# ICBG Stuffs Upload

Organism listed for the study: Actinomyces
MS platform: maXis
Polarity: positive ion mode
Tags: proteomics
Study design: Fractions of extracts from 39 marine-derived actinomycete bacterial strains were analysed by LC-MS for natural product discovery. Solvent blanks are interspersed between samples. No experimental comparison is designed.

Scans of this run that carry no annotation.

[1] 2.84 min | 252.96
Peak|Ion m/z|Relative
1|236.94|38.2
2|235.95|21.9
3|234.95|100.0
4|216.93|35.6
5|213.40|16.6
6|198.93|58.6
7|193.17|18.9
8|191.21|16.0
9|180.92|21.0
10|157.00|17.8

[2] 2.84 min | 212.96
Peak|Ion m/z|Relative
1|138.95|41.9
2|134.98|76.0
3|133.98|100.0
4|127.94|48.1
5|116.47|52.0
6|115.97|83.0
7|108.96|43.4
8|106.96|45.7
9|97.96|46.5
10|51.40|42.6

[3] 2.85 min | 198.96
Peak|Ion m/z|Relative
1|176.98|43.1
2|175.97|39.4
3|174.99|48.1
4|174.97|85.6
5|158.97|75.0
6|156.96|100.0
7|145.96|36.9
8|125.46|40.0
9|121.43|36.3
10|82.20|46.2

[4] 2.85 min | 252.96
Peak|Ion m/z|Relative
1|236.94|31.6
2|234.95|59.6
3|217.93|34.2
4|216.94|100.0
5|208.93|52.0
6|200.93|25.3
7|198.93|60.0
8|180.92|41.8
9|167.91|35.5
10|92.07|28.4

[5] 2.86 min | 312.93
Peak|Ion m/z|Relative
1|294.92|41.7
2|288.90|37.8
3|283.90|40.4
4|278.90|41.0
5|276.95|34.6
6|276.91|100.0
7|269.93|34.6
8|262.92|41.0
9|197.96|35.9
10|101.95|37.2

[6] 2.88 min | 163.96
Peak|Ion m/z|Relative
1|163.96|50.9
2|145.96|56.3
3|145.95|56.3
4|143.48|44.7
5|142.99|73.2
6|134.48|100.0
7|133.98|52.7
8|124.97|80.4
9|116.98|53.6
10|106.96|42.8

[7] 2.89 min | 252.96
Peak|Ion m/z|Relative
1|235.95|40.0
2|234.95|93.3
3|216.94|65.3
4|201.95|27.1
5|200.95|28.4
6|199.93|36.9
7|198.93|100.0
8|194.92|30.2
9|180.92|35.1
10|165.90|28.4

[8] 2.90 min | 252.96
Peak|Ion m/z|Relative
1|252.96|18.4
2|234.95|100.0
3|230.93|18.1
4|216.94|65.2
5|204.40|18.1
6|198.93|64.6
7|190.84|18.4
8|178.41|27.1
9|174.99|27.1
10|48.94|23.7

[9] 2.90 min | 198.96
Peak|Ion m/z|Relative
1|174.98|61.3
2|161.96|31.0
3|156.96|91.7
4|138.95|100.0
5|134.94|30.3
6|87.40|32.7
7|80.02|31.5
8|69.72|31.0
9|60.63|34.5
10|54.70|32.2

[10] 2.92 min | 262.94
Peak|Ion m/z|Relative
1|239.42|54.8
2|234.95|46.9
3|232.93|48.7
4|230.92|47.8
5|216.94|47.8
6|198.93|100.0
7|153.48|45.2
8|134.47|46.9
9|91.90|49.6
10|65.85|60.0

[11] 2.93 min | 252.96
Peak|Ion m/z|Relative
1|252.96|33.6
2|252.94|27.7
3|234.95|80.5
4|216.94|100.0
5|204.42|27.0
6|200.93|25.8
7|199.93|23.8
8|198.93|64.8
9|120.96|25.4
10|101.35|23.8

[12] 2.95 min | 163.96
Peak|Ion m/z|Relative
1|163.95|43.1
2|154.96|52.3
3|152.95|43.1
4|142.98|73.8
5|133.98|100.0
6|123.47|44.6
7|120.94|41.5
8|106.96|42.3
9|88.95|43.1
10|72.81|40.8

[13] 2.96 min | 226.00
Peak|Ion m/z|Relative
1|200.95|100.0
2|184.97|39.8
3|173.93|55.1
4|162.94|39.8
5|156.97|70.4
6|156.94|49.1
7|138.97|40.7
8|120.96|75.4
9|101.97|51.7
10|97.12|40.7

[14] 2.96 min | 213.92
Peak|Ion m/z|Relative
1|200.93|34.2
2|163.97|38.0
3|152.00|38.6
4|146.96|41.8
5|142.98|34.8
6|133.98|100.0
7|124.98|36.1
8|116.47|33.5
9|115.97|63.9
10|106.97|43.7

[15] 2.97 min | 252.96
Peak|Ion m/z|Relative
1|234.95|75.2
2|217.45|21.1
3|216.94|74.1
4|212.92|21.1
5|208.92|30.4
6|203.93|24.8
7|199.93|22.2
8|198.93|100.0
9|194.91|20.0
10|183.91|20.0

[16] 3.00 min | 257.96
Peak|Ion m/z|Relative
1|252.95|100.0
2|248.93|64.4
3|237.95|48.8
4|235.93|62.0
5|234.95|58.9
6|209.90|47.3
7|200.94|53.5
8|200.92|68.2
9|198.92|52.7
10|164.98|51.2

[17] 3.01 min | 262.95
Peak|Ion m/z|Relative
1|252.95|59.3
2|249.45|72.5
3|234.95|100.0
4|216.94|96.7
5|198.93|75.8
6|186.73|64.8
7|182.94|72.5
8|166.93|64.8
9|125.08|56.1
10|99.96|67.0

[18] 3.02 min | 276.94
Peak|Ion m/z|Relative
1|234.95|68.0
2|220.86|50.8
3|216.94|55.8
4|200.93|58.2
5|198.93|100.0
6|173.93|52.4
7|163.40|50.8
8|134.94|77.9
9|116.93|78.7
10|108.58|44.3

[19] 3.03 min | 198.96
Peak|Ion m/z|Relative
1|192.98|49.5
2|168.97|52.6
3|156.96|96.9
4|155.98|55.7
5|140.96|57.7
6|138.95|100.0
7|134.97|51.6
8|123.94|58.7
9|122.95|95.9
10|45.08|55.7

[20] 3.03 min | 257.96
Peak|Ion m/z|Relative
1|253.02|40.0
2|237.95|31.9
3|234.94|100.0
4|200.92|33.1
5|198.93|61.2
6|182.90|39.4
7|175.07|34.4
8|156.98|32.5
9|139.95|33.7
10|75.17|32.5

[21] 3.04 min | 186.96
Peak|Ion m/z|Relative
1|172.97|46.0
2|157.97|52.0
3|156.97|89.0
4|139.96|56.0
5|134.48|57.0
6|133.98|100.0
7|130.96|58.0
8|122.95|55.0
9|101.64|45.0
10|89.45|47.0

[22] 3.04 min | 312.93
Peak|Ion m/z|Relative
1|312.93|35.3
2|300.92|33.3
3|294.92|100.0
4|290.90|39.7
5|276.91|83.3
6|271.93|35.3
7|269.93|39.1
8|259.90|31.4
9|258.90|55.8
10|214.93|49.4

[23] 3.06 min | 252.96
Peak|Ion m/z|Relative
1|252.95|37.1
2|235.94|37.1
3|234.95|100.0
4|216.93|65.8
5|200.95|24.0
6|199.93|46.0
7|198.93|66.7
8|196.94|28.7
9|176.90|25.3
10|167.92|30.8

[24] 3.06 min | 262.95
Peak|Ion m/z|Relative
1|243.44|42.6
2|234.95|46.9
3|230.93|37.4
4|226.92|33.0
5|216.93|59.1
6|212.93|40.0
7|198.93|100.0
8|180.94|36.5
9|152.93|57.4
10|120.82|33.9

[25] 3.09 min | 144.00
Peak|Ion m/z|Relative
1|134.90|10.2
2|134.19|35.2
3|133.97|100.0
4|124.98|43.0
5|122.03|14.1
6|116.93|21.1
7|115.97|33.6
8|97.96|48.4
9|88.95|11.7

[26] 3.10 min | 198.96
Peak|Ion m/z|Relative
1|176.98|45.6
2|175.00|43.8
3|174.97|100.0
4|168.97|58.1
5|158.97|50.0
6|156.96|91.3
7|156.73|40.6
8|140.96|71.2
9|140.91|40.0
10|138.95|85.0

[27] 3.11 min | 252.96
Peak|Ion m/z|Relative
1|252.95|21.2
2|234.95|100.0
3|216.94|38.2
4|198.93|66.5
5|182.92|19.0
6|180.92|21.7
7|178.20|17.9
8|168.92|21.4
9|164.93|15.9
10|126.50|17.9

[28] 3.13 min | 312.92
Peak|Ion m/z|Relative
1|312.93|61.5
2|276.90|100.0
3|269.91|45.1
4|266.91|43.4
5|262.92|42.6
6|260.89|66.4
7|258.90|65.6
8|258.89|42.6
9|232.93|45.1
10|92.59|51.7

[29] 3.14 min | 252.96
Peak|Ion m/z|Relative
1|252.96|26.0
2|234.95|68.4
3|216.94|100.0
4|212.92|19.9
5|209.92|16.8
6|208.93|18.2
7|208.82|16.8
8|198.93|41.5
9|180.92|27.2
10|156.97|15.4

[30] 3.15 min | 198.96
Peak|Ion m/z|Relative
1|176.98|37.6
2|174.97|100.0
3|158.97|45.3
4|156.96|87.8
5|143.95|34.8
6|138.95|44.2
7|134.94|52.5
8|120.95|45.8
9|115.98|36.5
10|109.79|34.8

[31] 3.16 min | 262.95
Peak|Ion m/z|Relative
1|234.95|100.0
2|226.93|31.2
3|218.96|35.3
4|216.94|55.3
5|208.96|33.5
6|198.93|41.8
7|166.92|34.1
8|155.66|34.1
9|134.48|32.9
10|124.04|30.6

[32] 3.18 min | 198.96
Peak|Ion m/z|Relative
1|176.98|34.0
2|174.97|100.0
3|158.97|36.8
4|157.96|29.2
5|156.97|37.3
6|140.96|43.5
7|138.95|33.0
8|134.94|31.1
9|122.95|29.2
10|120.95|67.5

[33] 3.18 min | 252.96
Peak|Ion m/z|Relative
1|236.95|27.0
2|234.95|100.0
3|216.93|30.4
4|208.93|58.2
5|203.94|16.6
6|200.92|36.3
7|199.92|30.1
8|198.93|73.7
9|189.96|20.4
10|176.97|18.7

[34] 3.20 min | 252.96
Peak|Ion m/z|Relative
1|252.95|59.8
2|234.95|100.0
3|218.93|33.0
4|216.93|52.0
5|208.92|53.1
6|199.93|36.9
7|198.93|91.1
8|180.92|62.5
9|178.93|33.5
10|171.49|33.0

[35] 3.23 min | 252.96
Peak|Ion m/z|Relative
1|252.97|47.7
2|234.95|100.0
3|216.94|41.5
4|213.94|29.0
5|211.81|32.1
6|200.94|33.2
7|198.93|96.4
8|180.91|44.6
9|176.90|27.5
10|126.98|29.0

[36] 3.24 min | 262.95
Peak|Ion m/z|Relative
1|252.98|38.8
2|230.93|44.6
3|214.45|38.8
4|198.93|100.0
5|196.94|35.3
6|195.42|43.9
7|187.44|44.6
8|182.91|38.8
9|180.98|38.8
10|123.95|41.0

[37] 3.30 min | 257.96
Peak|Ion m/z|Relative
1|235.94|48.5
2|234.95|100.0
3|231.95|63.9
4|216.94|64.9
5|208.93|45.4
6|200.93|61.9
7|199.92|52.6
8|198.92|86.6
9|157.93|55.7
10|97.96|59.8

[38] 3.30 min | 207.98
Peak|Ion m/z|Relative
1|189.63|36.6
2|186.93|30.1
3|184.95|30.7
4|175.96|28.8
5|174.98|32.7
6|166.97|34.0
7|156.98|100.0
8|140.96|32.0
9|122.94|51.6
10|106.96|35.9

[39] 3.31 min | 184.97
Peak|Ion m/z|Relative
1|163.96|40.3
2|158.97|71.5
3|138.96|43.1
4|134.48|37.5
5|133.98|43.1
6|126.97|56.2
7|124.97|100.0
8|112.06|43.8
9|106.96|41.7
10|98.96|46.5

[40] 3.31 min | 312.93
Peak|Ion m/z|Relative
1|295.96|46.3
2|294.91|97.6
3|276.94|44.7
4|270.42|42.3
5|269.91|48.0
6|268.93|45.5
7|259.88|68.3
8|258.90|100.0
9|224.91|48.8
10|206.88|41.5

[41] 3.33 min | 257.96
Peak|Ion m/z|Relative
1|254.96|37.0
2|236.95|33.5
3|234.95|44.5
4|217.93|30.6
5|216.93|100.0
6|198.92|72.9
7|182.94|30.1
8|139.88|31.2
9|130.94|27.7
10|85.80|31.2

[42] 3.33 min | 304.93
Peak|Ion m/z|Relative
1|264.91|57.3
2|263.90|92.7
3|245.90|100.0
4|237.87|66.7
5|231.94|55.2
6|228.89|50.0
7|210.88|55.2
8|209.89|60.4
9|56.09|53.1
10|53.60|53.1

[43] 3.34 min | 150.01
Peak|Ion m/z|Relative
1|116.93|100.0
2|111.21|5.5
3|103.05|52.7
4|89.45|58.3

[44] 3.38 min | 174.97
Peak|Ion m/z|Relative
1|174.98|61.5
2|158.97|25.3
3|156.96|31.9
4|155.52|25.8
5|138.95|100.0
6|138.91|28.6
7|131.08|24.2
8|127.26|31.9
9|115.97|24.2
10|101.66|27.5

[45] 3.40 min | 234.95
Peak|Ion m/z|Relative
1|234.98|57.8
2|217.97|51.4
3|216.94|55.0
4|198.93|100.0
5|181.92|62.4
6|174.99|49.5
7|173.93|78.0
8|163.91|56.0
9|143.96|56.9
10|132.90|53.2

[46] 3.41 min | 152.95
Peak|Ion m/z|Relative
1|152.88|35.9
2|146.87|42.4
3|134.94|56.5
4|117.93|58.7
5|116.93|100.0
6|69.32|48.9

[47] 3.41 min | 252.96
Peak|Ion m/z|Relative
1|234.95|100.0
2|216.94|57.9
3|208.93|30.8
4|198.93|96.8
5|177.89|29.2
6|162.53|29.2
7|131.92|28.1
8|120.95|28.6
9|96.51|34.1
10|56.03|29.2

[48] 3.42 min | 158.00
Peak|Ion m/z|Relative
1|142.98|63.4
2|135.48|43.7
3|134.48|42.3
4|133.98|41.6
5|124.97|68.3
6|120.94|68.3
7|116.97|43.7
8|115.97|100.0
9|98.96|54.9
10|88.95|56.3

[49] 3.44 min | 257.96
Peak|Ion m/z|Relative
1|252.94|43.0
2|236.95|100.0
3|224.94|44.7
4|200.91|41.2
5|198.91|58.8
6|190.92|40.4
7|142.98|47.4
8|133.98|45.6
9|105.08|38.6
10|70.70|47.4

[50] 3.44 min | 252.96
Peak|Ion m/z|Relative
1|252.95|57.2
2|236.95|70.7
3|236.91|27.5
4|235.94|38.3
5|234.95|100.0
6|217.94|38.7
7|199.93|26.6
8|198.93|89.6
9|172.98|27.9
10|156.98|28.8

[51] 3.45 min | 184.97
Peak|Ion m/z|Relative
1|163.96|32.0
2|142.98|59.6
3|135.95|30.2
4|133.98|100.0
5|127.94|26.2
6|124.97|46.7
7|115.97|69.3
8|106.96|26.2
9|88.95|44.9
10|85.05|26.2

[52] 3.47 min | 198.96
Peak|Ion m/z|Relative
1|176.98|33.9
2|175.97|29.5
3|174.98|75.2
4|158.97|45.4
5|156.97|77.6
6|140.96|42.4
7|138.95|43.0
8|122.95|38.6
9|120.95|100.0
10|111.62|20.7

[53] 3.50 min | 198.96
Peak|Ion m/z|Relative
1|192.98|27.7
2|174.97|100.0
3|158.97|83.0
4|156.97|68.8
5|140.96|70.0
6|138.95|61.7
7|122.95|34.8
8|120.96|60.9
9|120.94|36.4
10|116.93|50.6

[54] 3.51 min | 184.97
Peak|Ion m/z|Relative
1|164.96|40.3
2|148.95|40.3
3|142.98|51.0
4|134.48|38.9
5|133.98|73.1
6|124.97|100.0
7|115.97|39.6
8|106.96|60.4
9|97.96|43.6
10|55.49|40.3

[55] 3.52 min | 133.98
Peak|Ion m/z|Relative
1|133.98|100.0
2|124.98|39.6
3|121.09|42.7
4|120.08|46.9
5|116.92|36.5
6|115.98|58.3
7|100.96|47.9
8|61.18|46.9
9|50.79|52.1

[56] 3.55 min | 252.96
Peak|Ion m/z|Relative
1|252.96|43.4
2|236.94|31.1
3|234.95|71.4
4|218.94|27.1
5|216.95|64.3
6|216.93|99.0
7|200.96|61.2
8|198.93|100.0
9|185.90|27.5
10|142.24|27.5

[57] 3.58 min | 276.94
Peak|Ion m/z|Relative
1|252.96|38.4
2|243.91|41.8
3|234.95|100.0
4|218.68|41.1
5|217.95|37.0
6|216.93|50.0
7|200.93|36.3
8|199.94|37.7
9|198.93|74.7
10|191.39|42.5

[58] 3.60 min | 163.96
Peak|Ion m/z|Relative
1|163.96|48.6
2|156.95|49.5
3|154.96|55.1
4|142.99|50.5
5|136.95|61.7
6|134.48|57.0
7|116.94|51.4
8|106.97|56.1
9|97.96|46.7
10|88.96|100.0

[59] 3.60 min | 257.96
Peak|Ion m/z|Relative
1|252.95|51.0
2|248.82|60.2
3|234.95|100.0
4|200.92|50.0
5|186.41|56.1
6|184.91|60.2
7|174.19|80.6
8|164.91|46.9
9|89.44|54.1
10|84.33|55.1

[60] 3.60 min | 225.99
Peak|Ion m/z|Relative
1|203.96|58.3
2|186.99|63.5
3|184.97|100.0
4|176.98|57.3
5|174.98|62.5
6|166.96|52.1
7|150.92|46.9
8|124.97|51.0
9|104.96|81.2
10|101.96|52.1

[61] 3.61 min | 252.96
Peak|Ion m/z|Relative
1|234.95|100.0
2|216.93|58.9
3|204.05|24.0
4|199.42|27.1
5|198.93|54.6
6|195.28|24.9
7|194.95|23.1
8|172.40|24.0
9|90.25|24.5
10|70.51|29.7

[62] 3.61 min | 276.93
Peak|Ion m/z|Relative
1|252.92|30.9
2|237.93|37.3
3|234.95|100.0
4|216.94|35.9
5|208.93|35.9
6|198.93|31.8
7|183.91|23.5
8|180.95|38.7
9|180.92|25.8
10|120.59|24.9

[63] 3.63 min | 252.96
Peak|Ion m/z|Relative
1|252.95|27.8
2|234.95|78.5
3|218.94|29.6
4|216.94|25.9
5|199.93|24.8
6|198.93|100.0
7|180.92|37.4
8|178.94|19.6
9|146.97|21.1
10|143.51|20.0

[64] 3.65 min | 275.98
Peak|Ion m/z|Relative
1|270.42|39.4
2|237.46|36.1
3|234.95|83.9
4|216.94|56.8
5|204.41|31.0
6|198.93|100.0
7|158.92|32.9
8|148.35|36.8
9|138.96|38.7
10|134.94|57.4

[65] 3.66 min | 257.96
Peak|Ion m/z|Relative
1|236.95|61.6
2|218.93|76.8
3|206.94|42.4
4|200.92|46.4
5|198.92|100.0
6|183.94|52.0
7|177.90|45.6
8|124.98|40.8
9|59.68|38.4
10|49.20|39.2

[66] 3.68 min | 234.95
Peak|Ion m/z|Relative
1|234.94|29.5
2|208.92|31.4
3|204.95|40.4
4|204.43|30.8
5|198.93|100.0
6|192.55|31.4
7|184.94|33.3
8|164.05|34.0
9|148.12|39.1
10|143.42|30.1

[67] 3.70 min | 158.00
Peak|Ion m/z|Relative
1|152.95|56.4
2|142.98|40.0
3|138.97|34.3
4|134.94|52.1
5|133.98|100.0
6|124.98|61.4
7|120.94|31.4
8|115.97|37.9
9|97.96|70.7
10|89.95|40.0

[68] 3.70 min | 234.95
Peak|Ion m/z|Relative
1|234.95|100.0
2|216.94|58.0
3|198.93|76.3
4|191.94|45.8
5|183.92|44.3
6|182.90|41.2
7|180.95|58.0
8|147.42|42.7
9|132.90|64.9
10|123.93|40.5

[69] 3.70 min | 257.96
Peak|Ion m/z|Relative
1|236.94|48.7
2|234.94|54.9
3|218.94|60.2
4|209.92|46.9
5|200.92|77.9
6|198.92|53.1
7|184.92|49.6
8|180.92|100.0
9|173.06|47.8
10|117.08|55.8

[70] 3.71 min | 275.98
Peak|Ion m/z|Relative
1|234.95|100.0
2|227.41|31.4
3|217.94|52.1
4|216.94|54.4
5|208.92|58.6
6|198.93|92.3
7|194.91|50.9
8|134.95|29.0
9|123.06|30.2
10|47.27|39.1

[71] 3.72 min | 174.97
Peak|Ion m/z|Relative
1|174.97|80.6
2|163.96|55.1
3|156.96|100.0
4|149.96|59.2
5|142.98|53.1
6|138.95|89.8
7|120.96|54.1
8|115.97|63.3
9|97.96|66.3
10|71.81|63.3

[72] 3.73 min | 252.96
Peak|Ion m/z|Relative
1|252.95|42.2
2|242.92|19.4
3|234.95|100.0
4|216.94|74.9
5|210.73|19.8
6|208.92|22.4
7|199.92|20.2
8|198.93|93.2
9|183.91|22.4
10|45.85|22.4

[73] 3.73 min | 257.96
Peak|Ion m/z|Relative
1|253.96|93.1
2|236.95|76.7
3|235.95|53.5
4|234.95|100.0
5|208.92|49.1
6|199.42|47.4
7|198.92|67.2
8|184.93|43.1
9|101.02|43.1
10|95.08|46.6

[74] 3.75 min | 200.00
Peak|Ion m/z|Relative
1|194.90|38.5
2|176.98|100.0
3|174.97|59.0
4|158.97|50.8
5|156.97|51.7
6|151.96|47.5
7|141.98|45.1
8|138.96|84.4
9|127.96|46.7
10|81.09|42.6

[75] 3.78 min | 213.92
Peak|Ion m/z|Relative
1|201.97|39.1
2|174.98|26.1
3|172.96|42.5
4|152.96|27.1
5|133.98|100.0
6|127.94|28.0
7|124.97|44.9
8|118.59|27.5
9|115.97|30.4
10|77.45|25.1

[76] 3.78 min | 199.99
Peak|Ion m/z|Relative
1|176.98|66.9
2|174.97|93.6
3|173.93|51.6
4|161.95|47.6
5|158.97|80.7
6|156.97|77.4
7|152.96|48.4
8|140.96|87.1
9|138.96|100.0
10|120.96|50.0

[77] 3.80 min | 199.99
Peak|Ion m/z|Relative
1|176.98|73.9
2|175.97|36.4
3|174.99|51.5
4|158.97|54.0
5|156.96|100.0
6|138.95|77.6
7|122.97|37.0
8|95.89|37.6
9|77.45|40.0
10|65.62|37.0

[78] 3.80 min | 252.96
Peak|Ion m/z|Relative
1|252.94|38.0
2|240.94|30.0
3|234.95|100.0
4|217.93|30.0
5|216.94|76.5
6|200.93|31.5
7|198.93|34.8
8|180.91|41.2
9|133.37|33.2
10|118.92|30.0

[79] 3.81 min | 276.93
Peak|Ion m/z|Relative
1|258.90|40.0
2|236.95|51.3
3|235.95|39.4
4|234.95|100.0
5|224.29|36.9
6|216.94|43.1
7|201.92|37.5
8|198.93|100.0
9|178.69|33.7
10|134.94|50.0

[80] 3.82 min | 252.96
Peak|Ion m/z|Relative
1|252.94|55.0
2|234.95|100.0
3|230.94|39.9
4|216.94|68.4
5|208.93|56.0
6|199.93|30.3
7|198.93|54.2
8|190.46|28.9
9|180.91|35.8
10|116.82|30.3

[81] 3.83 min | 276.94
Peak|Ion m/z|Relative
1|253.44|28.7
2|244.42|29.8
3|238.91|30.4
4|234.95|83.6
5|234.43|31.6
6|234.04|32.7
7|217.94|32.7
8|200.93|28.7
9|198.96|33.9
10|198.93|100.0

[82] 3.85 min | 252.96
Peak|Ion m/z|Relative
1|236.93|41.1
2|234.95|100.0
3|224.43|31.0
4|216.94|55.3
5|201.92|27.9
6|198.93|78.7
7|177.40|30.5
8|150.91|28.4
9|134.64|27.4
10|47.81|29.4

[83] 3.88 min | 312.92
Peak|Ion m/z|Relative
1|308.91|23.8
2|294.91|100.0
3|278.90|46.4
4|277.90|30.9
5|276.91|59.1
6|268.90|23.2
7|263.91|42.0
8|260.93|24.3
9|254.91|22.7
10|207.90|29.3

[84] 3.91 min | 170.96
Peak|Ion m/z|Relative
1|139.95|50.5
2|134.94|85.0
3|134.48|60.2
4|133.98|68.8
5|125.99|57.0
6|124.98|52.7
7|116.93|100.0
8|108.48|44.1
9|97.96|44.1
10|69.26|49.5

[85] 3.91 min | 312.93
Peak|Ion m/z|Relative
1|312.93|28.5
2|294.92|35.7
3|276.91|100.0
4|258.89|62.5
5|243.86|29.1
6|233.91|35.7
7|233.41|29.1
8|231.89|29.1
9|208.23|36.3
10|138.93|27.4

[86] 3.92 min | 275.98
Peak|Ion m/z|Relative
1|237.42|26.2
2|234.95|100.0
3|216.94|60.4
4|208.38|24.3
5|207.02|31.2
6|198.93|69.3
7|198.89|32.2
8|134.94|66.4
9|95.42|25.2
10|75.07|25.7

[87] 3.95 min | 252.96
Peak|Ion m/z|Relative
1|238.92|21.5
2|235.94|26.2
3|234.95|66.8
4|216.93|54.7
5|200.93|42.2
6|199.93|21.9
7|198.93|100.0
8|192.95|21.1
9|136.95|26.6
10|130.94|20.7

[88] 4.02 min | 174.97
Peak|Ion m/z|Relative
1|174.97|82.4
2|158.97|33.2
3|156.96|32.2
4|144.99|28.1
5|140.96|42.2
6|138.95|100.0
7|130.06|28.6
8|120.94|37.2
9|82.90|27.6
10|71.50|30.7

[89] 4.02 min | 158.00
Peak|Ion m/z|Relative
1|142.98|44.2
2|140.97|43.4
3|133.98|100.0
4|124.97|82.3
5|118.93|41.6
6|115.97|56.6
7|106.96|47.8
8|103.91|47.8
9|97.96|81.4
10|88.95|78.8

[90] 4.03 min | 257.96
Peak|Ion m/z|Relative
1|236.94|60.4
2|234.94|65.6
3|230.93|63.5
4|218.94|94.8
5|211.92|58.3
6|208.93|55.2
7|198.92|100.0
8|140.92|54.2
9|130.94|57.3
10|100.01|66.7

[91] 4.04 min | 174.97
Peak|Ion m/z|Relative
1|174.97|100.0
2|162.98|26.0
3|156.96|41.3
4|145.95|29.6
5|138.95|38.1
6|134.95|65.0
7|129.01|35.9
8|124.97|25.6
9|120.94|55.2
10|88.95|26.0

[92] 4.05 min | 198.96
Peak|Ion m/z|Relative
1|176.98|30.7
2|174.97|49.0
3|158.97|56.6
4|156.96|100.0
5|138.96|25.3
6|129.61|19.7
7|122.95|22.3
8|120.95|24.2
9|120.86|21.4
10|116.93|23.9

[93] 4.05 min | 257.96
Peak|Ion m/z|Relative
1|254.94|55.3
2|239.89|60.6
3|234.95|100.0
4|205.91|67.0
5|200.93|68.1
6|198.92|68.1
7|155.00|59.6
8|106.05|59.6
9|89.43|58.5
10|51.86|55.3

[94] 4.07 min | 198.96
Peak|Ion m/z|Relative
1|176.98|41.1
2|175.97|25.2
3|174.97|100.0
4|158.97|86.3
5|157.96|26.8
6|156.96|25.5
7|150.96|24.2
8|140.96|43.0
9|138.96|53.5
10|120.95|42.7

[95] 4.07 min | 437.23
Peak|Ion m/z|Relative
1|437.23|100.0
2|395.20|29.2
3|374.35|31.5
4|357.47|31.5
5|332.87|29.2
6|329.33|33.8
7|314.85|36.2
8|312.38|33.1
9|215.92|40.0
10|212.93|27.7

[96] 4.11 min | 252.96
Peak|Ion m/z|Relative
1|236.96|30.4
2|234.95|57.6
3|216.94|55.1
4|211.25|24.7
5|208.93|21.4
6|198.93|100.0
7|182.91|22.2
8|180.92|39.5
9|160.91|21.8
10|66.54|22.2

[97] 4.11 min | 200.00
Peak|Ion m/z|Relative
1|174.98|58.1
2|158.96|81.9
3|157.97|53.3
4|156.96|85.7
5|140.96|100.0
6|139.96|54.3
7|138.96|68.6
8|138.95|75.2
9|69.64|52.4
10|47.14|52.4

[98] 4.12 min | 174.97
Peak|Ion m/z|Relative
1|174.97|47.4
2|156.96|100.0
3|152.95|24.8
4|139.95|34.0
5|138.95|72.9
6|133.98|26.1
7|120.94|33.0
8|116.93|29.1
9|97.96|35.0
10|88.95|22.9

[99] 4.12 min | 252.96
Peak|Ion m/z|Relative
1|246.90|30.9
2|236.95|45.6
3|234.95|100.0
4|218.93|39.2
5|217.95|40.2
6|216.94|73.0
7|198.93|75.0
8|183.91|28.4
9|173.47|27.9
10|58.48|27.4

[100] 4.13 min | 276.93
Peak|Ion m/z|Relative
1|248.94|41.9
2|244.41|45.2
3|237.97|50.8
4|234.95|100.0
5|218.94|44.4
6|208.93|46.8
7|200.93|67.7
8|198.93|58.9
9|179.00|41.9
10|134.94|78.2

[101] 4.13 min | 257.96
Peak|Ion m/z|Relative
1|238.95|57.1
2|236.95|79.1
3|226.47|61.5
4|216.93|100.0
5|213.88|83.5
6|200.93|57.1
7|183.94|59.3
8|180.94|54.9
9|178.90|53.9
10|73.47|59.3

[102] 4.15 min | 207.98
Peak|Ion m/z|Relative
1|174.97|38.1
2|174.28|36.6
3|158.97|39.6
4|156.98|62.7
5|148.96|57.5
6|140.96|64.2
7|138.96|100.0
8|132.00|40.3
9|124.97|38.8
10|120.95|63.4

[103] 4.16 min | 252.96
Peak|Ion m/z|Relative
1|252.96|45.1
2|236.95|38.3
3|234.95|85.5
4|221.92|24.7
5|216.94|26.0
6|200.94|26.0
7|198.93|100.0
8|169.63|29.8
9|163.91|24.3
10|59.37|26.0

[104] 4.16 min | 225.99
Peak|Ion m/z|Relative
1|200.96|38.0
2|184.97|46.0
3|183.95|40.0
4|158.97|30.0
5|146.92|34.0
6|138.98|45.3
7|138.97|100.0
8|109.64|30.0
9|98.98|31.3
10|80.83|34.0

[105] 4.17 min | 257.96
Peak|Ion m/z|Relative
1|249.84|58.8
2|236.95|59.8
3|234.95|68.6
4|218.93|49.0
5|201.90|48.0
6|198.93|49.0
7|194.91|51.0
8|162.91|50.0
9|158.93|100.0
10|124.97|65.7

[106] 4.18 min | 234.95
Peak|Ion m/z|Relative
1|234.95|70.8
2|218.97|60.2
3|216.94|38.2
4|200.95|39.8
5|198.92|100.0
6|186.40|51.2
7|134.94|37.4
8|133.91|35.0
9|107.88|35.0
10|50.99|38.2

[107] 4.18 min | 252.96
Peak|Ion m/z|Relative
1|243.92|17.8
2|234.95|100.0
3|217.93|18.8
4|213.93|18.5
5|199.94|17.4
6|198.96|19.9
7|198.92|39.4
8|149.79|21.3
9|136.95|18.1
10|109.61|19.5

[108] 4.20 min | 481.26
Peak|Ion m/z|Relative
1|481.26|100.0
2|471.58|43.8
3|437.84|41.7
4|423.83|59.4
5|420.83|35.4
6|394.82|33.3
7|378.86|38.5
8|370.91|61.5
9|344.94|52.1
10|281.17|35.4

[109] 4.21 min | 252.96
Peak|Ion m/z|Relative
1|252.95|34.9
2|236.94|36.3
3|234.95|100.0
4|216.94|64.2
5|199.89|26.5
6|198.93|46.0
7|195.91|26.0
8|194.94|26.0
9|165.90|39.5
10|83.15|26.0

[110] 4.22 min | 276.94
Peak|Ion m/z|Relative
1|260.92|31.4
2|234.95|100.0
3|216.95|47.9
4|199.94|32.4
5|198.99|31.9
6|198.93|77.1
7|194.91|37.8
8|180.93|33.0
9|165.89|28.2
10|153.96|35.6

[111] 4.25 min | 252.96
Peak|Ion m/z|Relative
1|236.95|34.6
2|234.95|100.0
3|208.93|31.1
4|205.45|26.8
5|200.60|20.9
6|199.94|22.8
7|198.93|61.8
8|155.97|22.0
9|63.16|24.0
10|61.86|24.0

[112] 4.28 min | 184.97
Peak|Ion m/z|Relative
1|172.96|30.9
2|160.22|27.7
3|154.95|36.7
4|143.49|34.0
5|142.99|54.8
6|134.94|30.9
7|133.98|79.8
8|124.97|50.0
9|115.97|30.9
10|106.96|100.0

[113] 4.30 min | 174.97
Peak|Ion m/z|Relative
1|174.97|100.0
2|156.97|53.5
3|146.95|38.2
4|138.95|60.5
5|137.96|29.9
6|133.98|32.5
7|115.97|34.4
8|115.71|41.4
9|98.46|41.4
10|63.69|35.7

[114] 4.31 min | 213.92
Peak|Ion m/z|Relative
1|168.97|47.3
2|163.96|56.2
3|155.46|50.0
4|135.97|61.6
5|134.98|49.1
6|133.98|100.0
7|127.27|49.1
8|124.97|52.7
9|106.96|75.0
10|88.95|47.3

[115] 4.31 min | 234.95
Peak|Ion m/z|Relative
1|234.95|76.2
2|216.93|79.2
3|208.92|86.1
4|198.92|100.0
5|191.91|56.4
6|173.93|57.4
7|156.98|99.0
8|155.93|59.4
9|130.48|69.3
10|115.00|54.4

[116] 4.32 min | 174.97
Peak|Ion m/z|Relative
1|174.97|55.8
2|156.96|100.0
3|155.45|35.7
4|124.98|60.4
5|120.95|41.1
6|117.17|38.0
7|106.99|39.5
8|97.99|39.5
9|70.98|45.0
10|52.78|36.4

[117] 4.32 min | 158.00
Peak|Ion m/z|Relative
1|143.00|67.3
2|134.99|62.4
3|134.94|61.4
4|134.48|55.5
5|133.98|100.0
6|124.97|53.5
7|116.93|59.4
8|107.46|60.4
9|106.98|45.6
10|97.96|87.1

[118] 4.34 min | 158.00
Peak|Ion m/z|Relative
1|142.98|43.7
2|141.09|28.2
3|134.94|78.4
4|133.98|100.0
5|116.93|62.0
6|115.97|84.0
7|106.97|28.6
8|97.96|45.1
9|88.95|26.8
10|61.57|27.7
